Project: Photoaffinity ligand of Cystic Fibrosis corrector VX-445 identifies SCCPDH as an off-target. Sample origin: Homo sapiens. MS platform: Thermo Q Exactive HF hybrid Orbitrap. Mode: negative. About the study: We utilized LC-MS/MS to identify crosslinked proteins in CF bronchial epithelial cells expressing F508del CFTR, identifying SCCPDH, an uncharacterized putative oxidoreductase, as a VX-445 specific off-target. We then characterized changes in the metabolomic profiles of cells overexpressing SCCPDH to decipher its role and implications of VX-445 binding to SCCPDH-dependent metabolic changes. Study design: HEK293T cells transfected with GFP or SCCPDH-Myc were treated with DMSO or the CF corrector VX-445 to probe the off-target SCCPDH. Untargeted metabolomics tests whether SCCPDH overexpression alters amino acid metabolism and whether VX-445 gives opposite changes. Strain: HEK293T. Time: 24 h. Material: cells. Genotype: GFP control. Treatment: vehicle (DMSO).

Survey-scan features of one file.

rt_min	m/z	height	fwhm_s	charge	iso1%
17.64	90.010	6.0e4	8	1	5
17.65	116.928	5.1e4	3	-	-
17.65	91.030	3.7e4	12	-	-
17.65	104.025	5.0e4	14	1	8
17.66	174.956	2.0e5	1	-	-
17.68	134.047	7.0e4	2	-	-
17.68	112.985	2.4e5	6	-	-
17.69	112.985	2.4e5	4	-	-
17.69	174.956	2.0e5	5	-	-
17.69	90.010	5.6e4	3	1	5
17.72	134.047	7.5e4	3	-	-
17.73	132.867	1.2e5	10	-	-
17.74	89.024	1.8e5	5	-	-
17.75	106.041	7.6e4	11	-	-
17.76	190.928	6.0e4	7	-	-
17.76	174.956	2.0e5	2	-	-
17.77	96.970	2.4e5	1	-	-
17.77	91.030	3.6e4	15	-	-
17.77	146.965	7.1e4	1	-	-
17.79	132.867	1.1e5	2	-	-
17.80	174.956	2.0e5	11	-	-
17.80	104.025	4.9e4	8	-	-
17.80	112.985	2.5e5	5	-	-
17.80	146.965	7.5e4	4	-	-
17.84	134.047	7.2e4	5	-	-
17.86	107.025	6.2e4	8	-	-
17.86	90.010	6.1e4	8	-	-
17.87	190.928	6.4e4	3	-	-
17.87	112.985	2.5e5	7	-	-
17.89	132.867	1.1e5	8	-	-
17.89	134.047	7.5e4	1	-	-
17.89	107.025	6.0e4	3	-	-
17.90	116.928	5.3e4	24	-	-
17.91	90.010	5.7e4	4	-	-
17.91	95.025	4.1e4	43	-	-
17.92	146.965	7.8e4	8	-	-
17.94	106.041	9.2e4	12	-	-
17.97	78.959	8.8e4	11	-	-
17.97	190.928	6.1e4	5	-	-
17.98	89.024	1.9e5	22	-	-
17.98	90.010	6.0e4	3	-	-
17.98	109.040	4.3e4	10	-	-
17.99	112.985	2.4e5	4	-	-
17.99	104.025	4.5e4	7	-	-
17.99	121.040	4.0e4	19	-	-
17.99	134.047	6.9e4	3	-	-
18.02	174.956	1.9e5	4	-	-
18.02	190.928	6.0e4	8	-	-
18.03	134.047	7.2e4	3	-	-
18.04	132.867	1.1e5	4	-	-
18.04	90.010	5.8e4	4	-	-
18.04	112.985	2.4e5	3	-	-
18.06	134.047	6.7e4	2	-	-
18.09	116.928	5.1e4	1	-	-
18.09	174.956	1.8e5	3	-	-
18.10	91.030	3.6e4	12	-	-
18.10	122.035	2.2e4	593	-	-
18.12	132.867	1.1e5	4	-	-
18.12	134.046	7.1e4	4	-	-
18.12	121.040	3.8e4	16	-	-
18.13	106.041	8.3e4	5	-	-
18.13	109.040	5.0e4	17	-	-
18.13	104.025	4.3e4	2	-	-
18.14	146.965	7.9e4	6	-	-
18.15	146.938	4.0e4	19	-	-
18.17	116.928	5.4e4	11	-	-
18.17	132.867	1.2e5	3	-	-
18.18	96.970	2.5e5	8	-	-
18.19	78.959	8.8e4	4	-	-
18.20	104.025	5.0e4	11	-	-
18.20	91.030	3.2e4	2	-	-
18.21	94.005	2.7e4	334	-	-
18.22	174.956	1.8e5	4	-	-
18.22	132.867	1.1e5	4	-	-
18.22	134.047	7.3e4	4	-	-
18.22	90.010	6.1e4	9	-	-
18.22	112.985	2.4e5	12	-	-
18.24	89.024	1.9e5	8	-	-
18.25	146.965	8.1e4	6	-	-
18.25	191.019	7.4e4	10	-	-
18.25	91.030	3.2e4	3	-	-
18.26	78.959	8.7e4	9	-	-
18.26	107.025	6.1e4	15	-	-
18.27	174.956	1.8e5	2	-	-
18.27	134.047	6.4e4	1	-	-
18.29	106.041	9.9e4	16	-	-
18.29	90.010	5.6e4	1	-	-
18.30	146.965	7.9e4	11	-	-
18.30	116.928	4.9e4	2	-	-
18.30	96.970	2.3e5	2	-	-
18.30	134.047	7.2e4	2	-	-
18.30	109.040	4.7e4	2	1	6
18.30	162.839	3.1e4	115	-	-
18.31	107.025	6.1e4	15	-	-
18.31	190.928	5.8e4	14	-	-
18.32	112.985	2.5e5	7	-	-
18.32	89.024	1.9e5	4	-	-
18.32	146.938	3.6e4	8	-	-
18.32	134.046	7.0e4	4	-	-
18.32	104.025	4.8e4	6	-	-
18.34	95.025	3.6e4	2	-	-
18.34	174.956	1.8e5	6	-	-
18.35	190.928	5.8e4	1	-	-
18.35	109.040	4.2e4	4	-	-
18.36	89.024	1.8e5	3	-	-
18.37	116.928	5.1e4	12	-	-
18.37	78.959	8.7e4	4	-	-
18.39	109.040	4.1e4	1	-	-
18.39	136.862	3.5e4	635	-	-
18.40	90.010	5.9e4	2	1	5
18.40	132.867	1.1e5	3	-	-
18.40	134.047	7.0e4	3	-	-
18.41	89.024	1.8e5	3	-	-
18.41	174.956	1.7e5	3	-	-
18.45	190.928	6.0e4	5	-	-
18.45	96.970	2.4e5	16	-	-
18.45	132.867	1.1e5	5	-	-
18.45	89.024	1.9e5	2	-	-
18.45	90.010	5.7e4	4	-	-
18.47	106.041	9.0e4	4	1	5
18.47	174.956	1.8e5	5	-	-
18.47	191.019	7.0e4	65	-	-
18.47	190.928	6.1e4	5	-	-
18.49	134.047	6.9e4	2	-	-
18.49	146.938	4.0e4	22	-	-
18.50	90.010	6.0e4	3	-	-
18.52	132.867	1.1e5	6	-	-
18.52	95.025	3.6e4	5	-	-
18.52	89.024	1.9e5	6	-	-
18.54	116.928	5.0e4	4	-	-
18.56	174.956	1.7e5	4	-	-
18.56	84.009	2.8e4	398	-	-
18.56	107.025	5.7e4	2	-	-
18.57	146.965	9.0e4	21	-	-
18.58	121.040	3.9e4	20	-	-
18.59	134.047	7.0e4	4	-	-
18.59	78.959	8.6e4	24	-	-
18.59	107.025	5.9e4	8	-	-
18.60	160.841	3.4e4	74	-	-
18.63	174.956	1.8e5	20	-	-
18.63	112.985	2.5e5	5	-	-
18.63	134.047	7.9e4	11	-	-
18.63	190.928	5.3e4	2	-	-
18.64	106.041	9.1e4	8	-	-
18.67	121.040	3.6e4	12	-	-
18.68	190.928	5.8e4	3	-	-
18.70	190.928	5.5e4	1	-	-
18.72	132.867	1.1e5	4	-	-
18.72	116.928	4.8e4	4	-	-
18.76	96.970	2.3e5	9	-	-
18.77	89.024	1.8e5	7	-	-
18.78	91.030	3.7e4	47	-	-
18.82	106.041	7.0e4	7	-	-
18.82	132.867	1.1e5	8	-	-
18.83	116.928	5.1e4	4	-	-
18.83	190.928	6.2e4	36	-	-
18.85	134.046	7.2e4	5	-	-
18.85	146.965	8.3e4	4	-	-
18.85	109.040	4.5e4	48	-	-
18.88	134.046	6.1e4	1	-	-
18.88	89.024	1.8e5	2	-	-
18.89	90.010	6.0e4	7	-	-
18.91	116.928	5.2e4	7	-	-
18.92	112.985	2.5e5	5	-	-
18.92	134.047	6.9e4	4	-	-
18.92	104.025	4.8e4	49	-	-
18.93	112.985	2.4e5	3	-	-
18.94	89.024	1.8e5	6	-	-
18.96	174.956	1.6e5	3	-	-
18.97	146.965	8.4e4	7	-	-
18.97	107.025	6.1e4	10	-	-
18.98	116.928	5.0e4	2	-	-
18.99	134.047	6.9e4	3	-	-
19.00	132.867	1.1e5	15	-	-
19.00	146.965	8.1e4	2	-	-
19.00	78.959	8.6e4	13	-	-
19.00	134.865	4.0e4	752	-	-
19.02	146.965	8.1e4	1	-	-
19.04	89.024	1.9e5	6	-	-
19.04	146.938	3.9e4	22	-	-
19.05	174.956	1.7e5	7	-	-
19.05	116.928	5.2e4	6	-	-
19.06	134.047	7.1e4	6	-	-
19.07	78.959	8.0e4	3	-	-
19.07	91.030	3.6e4	148	-	-
19.07	146.965	8.9e4	6	-	-
19.07	160.842	3.1e4	3	-	-
19.08	116.928	5.7e4	5	-	-
19.12	96.970	2.2e5	5	-	-
19.12	174.956	1.6e5	2	-	-
19.13	90.010	6.0e4	26	-	-
19.17	106.041	7.2e4	14	1	6
19.18	174.956	1.7e5	1	-	-
19.18	78.959	8.1e4	26	-	-
19.18	134.047	7.2e4	3	-	-
19.19	146.965	8.6e4	7	-	-
19.21	96.970	2.2e5	4	-	-
19.21	116.928	5.2e4	13	-	-
19.22	89.024	1.9e5	9	-	-
19.22	132.867	1.1e5	6	-	-
